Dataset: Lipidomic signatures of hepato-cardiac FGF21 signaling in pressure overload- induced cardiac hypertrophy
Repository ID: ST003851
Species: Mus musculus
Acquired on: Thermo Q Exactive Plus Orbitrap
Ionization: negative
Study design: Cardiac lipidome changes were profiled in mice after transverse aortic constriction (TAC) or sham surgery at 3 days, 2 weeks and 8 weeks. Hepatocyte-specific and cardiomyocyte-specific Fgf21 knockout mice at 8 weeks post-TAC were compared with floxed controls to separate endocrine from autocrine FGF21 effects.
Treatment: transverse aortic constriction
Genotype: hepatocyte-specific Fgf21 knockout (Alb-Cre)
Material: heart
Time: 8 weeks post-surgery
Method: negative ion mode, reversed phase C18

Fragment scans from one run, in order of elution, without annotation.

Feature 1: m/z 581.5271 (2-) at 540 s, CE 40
90.8330   744, 133.7460   659, 157.5905   787, 198.1764   729, 203.4449   708, 250.8920   755, 1041.2542   907, 1087.4093   985, 1139.1107   999

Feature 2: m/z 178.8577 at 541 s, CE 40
52.9840   8, 61.9610   8, 90.9969   12, 92.9943   37, 111.0042   12, 116.9196   10, 130.9916   24, 134.9867   10, 138.9991   9, 158.9873   12, 159.0056   22, 161.8849   132, 162.8925   63, 178.8577   999

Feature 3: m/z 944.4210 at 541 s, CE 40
67.9010   45, 73.8808   48, 78.9574   484, 81.0279   45, 82.8779   45, 115.9193   191, 146.8973   57, 158.9741   43, 162.8929   290, 162.9117   40, 187.9230   56, 241.8610   96, 242.8601   495, 267.8930   59, 283.2658   72, 315.8342   49, 449.1221   68, 460.2992   48, 608.1930   110, 912.4326   999

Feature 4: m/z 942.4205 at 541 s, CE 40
78.9575   549, 84.8783   54, 144.8970   86, 159.8927   144, 160.8915   325, 239.8604   99, 240.8588   311, 283.2645   100, 288.2869   65, 545.2147   59, 606.1901   108, 641.1772   66, 888.1305   80, 910.4311   999

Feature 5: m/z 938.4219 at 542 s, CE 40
78.8935   73, 78.9575   549, 139.8907   112, 156.8937   390, 165.8941   102, 181.9258   103, 236.8618   594, 241.0357   86, 251.8490   89, 283.2661   163, 289.3430   83, 423.1570   122, 602.1938   169, 625.1641   95, 670.0962   91, 821.0103   84, 906.4338   999

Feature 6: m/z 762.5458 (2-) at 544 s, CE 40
140.0111   50, 255.2330   999, 329.2487   789, 450.2953   112, 464.3139   97, 702.4355   55, 702.5458   716, 762.5452   647

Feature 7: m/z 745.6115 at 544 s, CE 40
52.0638   527, 55.8943   508, 90.0510   500, 174.7932   588, 403.8864   615, 657.6407   591, 699.5970   999

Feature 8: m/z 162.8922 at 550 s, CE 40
66.9973   6, 68.9943   10, 91.0176   11, 92.9943   102, 98.1243   7, 116.9194   38, 118.9913   18, 119.0495   8, 142.9239   9, 142.9915   50, 145.8897   56, 148.0274   6, 162.8926   999

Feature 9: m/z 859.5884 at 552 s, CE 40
115.9194   999, 158.9747   238

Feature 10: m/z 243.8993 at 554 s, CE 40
61.9868   807, 99.9242   159, 100.9246   76, 115.9193   228, 158.8920   74, 159.8929   999, 197.9059   159, 200.8506   189, 243.8995   129

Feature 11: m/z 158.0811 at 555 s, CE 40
58.0283   255, 98.0598   54, 114.0911   74, 115.9194   999, 116.0704   286, 140.0706   83, 158.0814   114

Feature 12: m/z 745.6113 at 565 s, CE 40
63.9391   106, 78.9576   250, 149.8458   98, 217.9818   117, 279.2331   564, 280.2363   999, 281.2398   650, 282.2431   226, 283.2638   228, 284.2668   369, 285.2710   218, 430.4408   116, 699.6077   184

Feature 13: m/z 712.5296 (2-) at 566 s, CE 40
279.2326   999, 450.2979   86, 712.5297   394

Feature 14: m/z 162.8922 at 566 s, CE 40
68.9941   15, 69.9480   11, 91.0176   7, 92.9943   86, 116.9196   23, 118.9916   14, 119.0486   6, 121.0396   6, 135.0448   9, 142.9916   44, 143.0108   9, 145.8896   57, 162.8926   999

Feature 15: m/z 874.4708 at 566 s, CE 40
61.9868   56, 78.9575   999, 99.9243   273, 101.8607   43, 114.9477   102, 115.9192   188, 141.9596   67, 178.8846   56, 179.8913   281, 180.8990   94, 196.8943   464, 267.2705   145, 272.0002   48, 403.2647   140, 530.2336   265, 530.7908   50, 814.4174   150, 856.4523   134, 874.4705   372

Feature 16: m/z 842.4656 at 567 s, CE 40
78.9575   999, 99.9243   348, 115.9194   281, 141.9590   186, 152.9949   129, 178.8832   91, 179.8913   261, 196.8944   486, 200.8224   80, 205.9303   82, 226.8343   80, 254.7808   80, 279.2337   288, 283.2650   263, 327.2325   130, 367.8067   83, 419.2574   106, 481.7894   75, 782.4164   340, 782.6241   117, 824.4513   134, 842.4664   797

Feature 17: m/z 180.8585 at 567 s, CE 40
68.9941   24, 79.9558   21, 92.9575   7, 92.9924   15, 94.9923   12, 104.9945   10, 132.9896   20, 136.9825   19, 140.9949   22, 152.0444   8, 160.9845   13, 161.0018   15, 163.8864   51, 164.8952   39, 164.9070   9, 169.8245   9, 180.8584   999

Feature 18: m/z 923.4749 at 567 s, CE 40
78.9575   999, 139.9069   189, 155.9017   136, 196.0410   88, 327.9850   95, 351.6818   86, 464.3145   136, 521.2318   222, 523.2470   232, 539.2413   259, 567.2395   503, 596.2114   102, 831.4562   178

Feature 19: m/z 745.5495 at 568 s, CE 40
53.0130   85, 78.9575   236, 102.9392   90, 142.0150   86, 194.2366   77, 279.2329   682, 280.2360   999, 281.2387   539, 282.2454   110, 283.2639   165, 284.2679   288, 285.2719   146, 638.8218   115, 699.6049   292, 745.5516   397

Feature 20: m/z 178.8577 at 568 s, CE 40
68.9938   8, 90.9967   12, 92.9943   58, 111.0037   11, 116.9193   13, 130.9917   24, 134.9864   13, 138.9993   11, 158.9854   10, 159.0062   17, 161.8846   171, 162.8926   93, 178.8577   999

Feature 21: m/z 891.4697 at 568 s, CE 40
78.9575   999, 115.9187   101, 116.9271   111, 196.8950   83, 482.5637   87, 530.2316   120, 531.2348   100, 532.3730   85, 539.2433   118, 579.2020   127, 583.2317   244, 660.6861   92

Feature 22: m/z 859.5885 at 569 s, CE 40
78.9574   43, 99.9245   45, 115.9194   999, 158.9744   281

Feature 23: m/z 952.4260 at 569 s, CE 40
69.9934   56, 78.9575   612, 145.8893   43, 146.8973   87, 161.8937   78, 162.8925   235, 171.8926   64, 177.8778   47, 225.8566   77, 241.8608   90, 242.8601   396, 257.8483   90, 267.2706   60, 473.1223   49, 592.1970   158, 920.4363   999

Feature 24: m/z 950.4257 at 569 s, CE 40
78.9575   637, 121.9992   42, 143.8881   48, 144.8967   68, 159.8930   167, 160.8918   298, 174.8810   48, 175.8785   55, 223.8569   72, 239.8611   186, 240.8591   385, 255.8468   66, 265.8910   47, 267.2708   80, 485.1960   82, 526.2733   40, 590.1953   128, 918.2678   74, 918.4352   999

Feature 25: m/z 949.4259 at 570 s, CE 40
78.9575   554, 143.8978   126, 158.8923   62, 159.8931   284, 174.8805   65, 184.9262   51, 222.8576   115, 238.8608   147, 239.8605   484, 248.9700   51, 254.8473   74, 463.2461   47, 483.1148   46, 589.1943   166, 878.7857   57, 917.4361   999, 932.7836   60

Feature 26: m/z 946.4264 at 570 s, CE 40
66.9008   56, 74.9266   56, 78.9575   562, 128.0636   60, 137.8626   57, 139.8907   121, 140.8989   112, 156.8943   344, 171.8803   68, 181.9265   78, 186.9699   51, 236.8616   546, 251.8481   95, 373.0835   60, 529.9003   58, 586.1967   236, 721.8932   67, 914.4384   999

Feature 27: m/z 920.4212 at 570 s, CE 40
78.9576   585, 162.8927   287, 225.0759   129, 242.8607   411, 267.8913   134, 321.6834   132, 545.1418   151, 690.5556   133, 763.7133   132, 810.9953   151, 888.4285   999

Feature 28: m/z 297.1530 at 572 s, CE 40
62.9626   25, 183.0113   472, 184.0188   30, 197.0268   62, 216.0099   20, 256.9849   21, 297.1529   999

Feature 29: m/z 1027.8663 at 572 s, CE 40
75.1539   599, 103.7418   520, 307.6270   912, 981.8542   999

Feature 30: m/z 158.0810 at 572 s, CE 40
58.0283   193, 114.0911   50, 115.9194   999, 116.0704   232, 140.0705   62, 158.0812   91

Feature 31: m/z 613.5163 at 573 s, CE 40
61.9868   999

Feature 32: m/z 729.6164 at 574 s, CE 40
74.2222   334, 80.2261   314, 91.2361   353, 134.3904   323, 162.8929   999, 180.3968   414, 332.5414   379, 411.3736   369, 683.6140   546

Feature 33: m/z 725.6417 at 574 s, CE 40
106.9865   303, 159.8931   999, 182.9364   312, 271.1151   410, 289.1471   318, 304.8643   324, 334.3919   300, 650.8913   345, 693.4282   330

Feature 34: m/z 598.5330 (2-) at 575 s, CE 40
96.5035   148, 133.8556   68, 161.3479   68, 168.9568   66, 180.9346   68, 214.5050   61, 215.8151   69, 236.6254   66, 294.2805   137, 295.2823   149, 296.2880   116, 331.7927   71, 552.5275   999, 621.6787   72, 936.7958   77

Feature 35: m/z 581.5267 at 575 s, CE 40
52.7131   482, 96.5115   999, 142.0094   440, 172.1248   537, 194.7507   443, 221.8625   499

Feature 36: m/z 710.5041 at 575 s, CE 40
78.0556   54, 115.9194   999, 158.9742   211, 439.1214   67, 554.8490   68, 599.9044   62

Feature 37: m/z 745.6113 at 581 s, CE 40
69.0816   999, 124.1437   391, 132.8479   342, 156.1184   369, 592.0244   390, 684.9340   368, 699.6061   840

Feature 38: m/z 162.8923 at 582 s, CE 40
68.9941   12, 91.0173   8, 92.9943   100, 94.9928   7, 114.9993   7, 116.9197   34, 118.9915   21, 121.0400   10, 142.9918   50, 145.8894   62, 162.8927   999

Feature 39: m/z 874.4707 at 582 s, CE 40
61.9866   138, 69.9476   190, 69.9510   115, 78.9575   999, 99.9242   215, 115.9199   185, 128.1396   129, 141.1857   120, 179.8910   251, 196.8944   346, 302.2645   125, 322.9350   125, 530.2411   216, 587.1642   148, 856.4494   204

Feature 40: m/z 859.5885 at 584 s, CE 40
115.9194   999, 158.9745   229

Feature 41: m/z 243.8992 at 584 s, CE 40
61.9868   999, 99.9244   121, 100.9246   57, 115.9194   172, 158.8920   56, 159.8929   859, 197.9060   188, 200.8506   188, 243.8993   148

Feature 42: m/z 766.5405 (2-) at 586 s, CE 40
108.3067   45, 140.0106   83, 159.1128   42, 255.2326   64, 256.2363   97, 257.2378   71, 259.2434   63, 283.2646   731, 303.2329   999, 457.7679   59, 480.3055   67, 552.3738   46, 706.5647   133, 766.5411   728

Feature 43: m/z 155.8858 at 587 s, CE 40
58.0282   53, 84.0438   68, 139.8906   78, 152.0101   11, 155.8860   999

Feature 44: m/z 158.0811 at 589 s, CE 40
58.0283   259, 98.0596   54, 114.0912   81, 115.9194   999, 116.0704   307, 140.0706   73, 141.8892   51, 158.0812   126

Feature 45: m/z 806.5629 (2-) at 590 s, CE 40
114.4324   74, 140.0106   86, 170.5167   81, 269.8772   79, 282.2485   101, 283.2400   118, 284.2474   105, 297.2788   270, 298.2833   329, 299.2849   105, 327.2326   112, 328.2368   335, 490.6164   89, 496.3304   108, 746.5646   204, 787.1874   94, 806.5665   999, 1576.3083   105

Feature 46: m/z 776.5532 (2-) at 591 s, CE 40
122.0001   16, 140.0109   96, 196.0371   46, 267.2713   23, 283.2429   87, 284.2455   48, 285.2491   21, 327.2333   340, 328.2366   221, 329.2407   159, 331.2643   308, 349.5211   17, 357.2827   89, 448.3169   24, 454.8044   17, 459.5254   19, 462.2987   33, 464.3149   40, 465.3192   77, 466.3263   72, 597.1994   21, 776.5574   999, 1198.8323   21, 1336.9456   22

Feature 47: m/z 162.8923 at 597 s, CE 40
68.9942   6, 69.0802   9, 69.0833   6, 92.9943   69, 114.9987   5, 116.9197   21, 118.9914   20, 119.0490   6, 142.9914   37, 145.8896   66, 162.8926   999

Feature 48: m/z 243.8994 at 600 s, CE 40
61.9868   999, 99.9244   70, 115.9193   57, 159.8929   395, 197.9058   203, 200.8506   95, 243.8998   174

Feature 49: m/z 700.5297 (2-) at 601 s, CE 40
140.0107   52, 196.0373   42, 255.2332   822, 281.2485   999, 436.2824   64, 700.5315   645

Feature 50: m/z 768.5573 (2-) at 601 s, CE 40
108.3046   40, 140.0110   100, 279.2319   110, 283.2644   482, 296.7519   40, 304.2369   41, 305.2482   999, 307.2598   43, 309.2805   135, 463.5642   45, 480.3090   51, 683.1647   43, 768.5579   692, 916.8821   41

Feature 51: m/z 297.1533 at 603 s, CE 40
183.0113   582, 184.0188   38, 197.0274   56, 297.1530   999
